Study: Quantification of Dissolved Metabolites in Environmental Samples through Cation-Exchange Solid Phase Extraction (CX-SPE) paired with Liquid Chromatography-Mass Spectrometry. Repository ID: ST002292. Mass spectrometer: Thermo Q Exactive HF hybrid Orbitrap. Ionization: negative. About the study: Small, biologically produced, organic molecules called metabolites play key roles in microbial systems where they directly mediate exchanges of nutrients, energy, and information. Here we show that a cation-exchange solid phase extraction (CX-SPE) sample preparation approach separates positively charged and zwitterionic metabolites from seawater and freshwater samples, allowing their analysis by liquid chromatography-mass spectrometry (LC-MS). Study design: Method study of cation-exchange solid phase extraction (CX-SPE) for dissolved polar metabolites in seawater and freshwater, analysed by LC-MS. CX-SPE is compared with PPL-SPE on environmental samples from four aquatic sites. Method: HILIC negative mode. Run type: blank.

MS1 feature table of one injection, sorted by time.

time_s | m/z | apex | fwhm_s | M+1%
126 | 61.003 | 1.0e5 | 17 | -
126 | 133.065 | 1.0e5 | 14 | -
126 | 135.091 | 9.4e4 | 7 | -
126 | 168.102 | 5.4e4 | 6 | -
126 | 169.066 | 5.1e4 | 5 | -
126 | 150.049 | 4.7e4 | 7 | -
126 | 185.154 | 4.7e4 | 13 | -
126 | 257.240 | 4.3e4 | 10 | -
126 | 202.109 | 3.8e4 | 11 | -
126 | 138.066 | 3.0e5 | 16 | -
126 | 108.056 | 2.6e5 | 14 | -
126 | 149.046 | 2.2e5 | 15 | -
126 | 108.019 | 2.1e5 | 12 | -
126 | 174.078 | 1.6e5 | 12 | -
126 | 69.008 | 1.5e5 | 9 | -
126 | 163.039 | 1.2e5 | 6 | -
126 | 174.067 | 9.7e4 | 6 | -
126 | 212.134 | 7.9e4 | 47 | -
126 | 137.046 | 7.2e4 | 14 | -
126 | 229.084 | 7.2e4 | 6 | -
126 | 337.331 | 7.2e4 | 32 | -
126 | 76.003 | 7.2e4 | 9 | -
126 | 139.050 | 6.8e4 | 19 | -
126 | 269.970 | 6.3e4 | 5 | -
126 | 200.057 | 6.3e4 | 28 | -
126 | 241.218 | 5.8e4 | 14 | -
126 | 132.019 | 5.4e4 | 8 | -
126 | 129.045 | 5.3e4 | 5 | -
126 | 242.105 | 5.2e4 | 25 | -
126 | 231.088 | 4.8e4 | 7 | -
126 | 260.129 | 4.7e4 | 10 | -
126 | 129.030 | 4.6e4 | 24 | -
126 | 271.192 | 4.6e4 | 8 | -
126 | 215.068 | 4.5e4 | 11 | -
126 | 257.116 | 4.4e4 | 6 | -
126 | 166.093 | 3.8e4 | 9 | -
126 | 269.249 | 3.6e4 | 8 | -
127 | 111.019 | 1.3e5 | 28 | -
127 | 185.990 | 1.3e5 | 7 | -
127 | 164.035 | 7.9e4 | 12 | -
